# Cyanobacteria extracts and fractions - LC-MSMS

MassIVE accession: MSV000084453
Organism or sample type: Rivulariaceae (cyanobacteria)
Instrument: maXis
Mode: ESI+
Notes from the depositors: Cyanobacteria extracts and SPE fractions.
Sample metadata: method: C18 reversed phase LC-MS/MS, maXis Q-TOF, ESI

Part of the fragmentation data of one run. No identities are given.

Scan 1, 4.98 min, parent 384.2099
mass | INTENSITY
---: | ---:
133.074 | 5
135.088 | 6
136.947 | 7
154.961 | 14
170.933 | 5
172.972 | 6
250.952 | 5
254.232 | 5
304.210 | 25
305.224 | 7
322.217 | 5
325.151 | 7
327.173 | 8
345.186 | 8
352.236 | 100
353.242 | 16
354.241 | 7
384.211 | 28

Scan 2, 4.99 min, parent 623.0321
mass | INTENSITY
---: | ---:
289.930 | 5
331.944 | 8
351.951 | 5
393.963 | 15
395.959 | 4
413.971 | 13
415.966 | 11
455.983 | 14
457.978 | 4
475.990 | 17
477.985 | 30
540.004 | 82
541.005 | 8
558.014 | 23
559.019 | 4
623.031 | 100

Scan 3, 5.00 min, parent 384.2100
mass | INTENSITY
---: | ---:
109.069 | 4
136.946 | 8
154.959 | 10
168.112 | 5
172.975 | 4
188.945 | 4
214.970 | 4
215.006 | 3
244.946 | 3
266.904 | 4
304.213 | 18
320.215 | 4
352.234 | 100
353.240 | 12
384.211 | 16

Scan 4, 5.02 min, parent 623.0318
mass | INTENSITY
---: | ---:
269.922 | 3
289.930 | 4
331.942 | 8
351.950 | 7
393.962 | 16
395.959 | 4
413.971 | 10
415.965 | 10
455.982 | 14
457.979 | 4
475.990 | 16
477.984 | 28
540.003 | 78
541.007 | 8
558.015 | 23
623.032 | 100

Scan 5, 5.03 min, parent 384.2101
mass | INTENSITY
---: | ---:
106.010 | 4
136.948 | 18
152.922 | 8
154.958 | 16
170.932 | 7
172.973 | 14
214.969 | 11
248.953 | 7
285.167 | 5
304.212 | 20
308.957 | 5
325.165 | 7
326.164 | 5
343.164 | 5
345.182 | 6
352.238 | 100
353.235 | 9
384.208 | 19

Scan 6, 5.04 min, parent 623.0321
mass | INTENSITY
---: | ---:
289.929 | 5
290.915 | 4
331.943 | 9
351.951 | 8
393.963 | 16
413.970 | 12
415.966 | 12
455.983 | 15
457.977 | 5
475.989 | 18
477.985 | 30
540.004 | 82
541.006 | 10
558.014 | 26
623.032 | 100

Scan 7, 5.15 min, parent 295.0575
mass | INTENSITY
---: | ---:
107.982 | 4
136.904 | 3
136.945 | 3
138.950 | 58
139.954 | 4
156.965 | 3
158.907 | 4
172.928 | 6
174.975 | 4
183.014 | 12
217.005 | 100
218.008 | 10
219.003 | 6
225.030 | 4
236.965 | 7
266.984 | 3
283.012 | 4
295.057 | 48

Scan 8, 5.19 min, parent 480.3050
mass | INTENSITY
---: | ---:
95.055 | 4
96.058 | 4
97.068 | 5
107.056 | 3
109.071 | 5
154.986 | 3
247.228 | 3
293.163 | 3
299.171 | 3
308.283 | 10
311.181 | 3
311.880 | 3
339.279 | 100
340.282 | 14
369.063 | 4
421.100 | 4
465.069 | 3
477.281 | 6

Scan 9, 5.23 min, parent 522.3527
mass | INTENSITY
---: | ---:
86.063 | 5
104.076 | 20
124.972 | 6
184.052 | 100
185.055 | 5
258.096 | 2
339.278 | 3
504.341 | 4
519.307 | 6
520.306 | 3
522.352 | 15

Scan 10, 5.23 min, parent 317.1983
mass | INTENSITY
---: | ---:
84.926 | 31
95.054 | 8
104.077 | 8
105.039 | 7
131.057 | 12
133.074 | 8
135.053 | 8
135.089 | 9
145.075 | 9
147.091 | 10
159.056 | 7
162.950 | 100
179.942 | 8
180.962 | 61
198.975 | 22
225.025 | 7
240.972 | 9
317.195 | 23

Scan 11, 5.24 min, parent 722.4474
mass | INTENSITY
---: | ---:
104.077 | 41
123.052 | 25
164.093 | 22
183.113 | 34
223.152 | 36
256.133 | 35
278.152 | 23
290.173 | 35
361.225 | 100
365.127 | 31
366.127 | 35
643.273 | 27
644.018 | 41
675.344 | 24
719.357 | 58
719.445 | 30
720.430 | 63
720.932 | 50

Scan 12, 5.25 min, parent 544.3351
mass | INTENSITY
---: | ---:
95.053 | 5
104.076 | 30
121.072 | 4
146.958 | 14
149.074 | 5
159.056 | 5
317.194 | 4
323.196 | 4
333.170 | 5
339.283 | 9
429.186 | 4
465.210 | 5
467.149 | 5
467.274 | 4
485.261 | 100
486.263 | 32
541.338 | 5
544.341 | 20
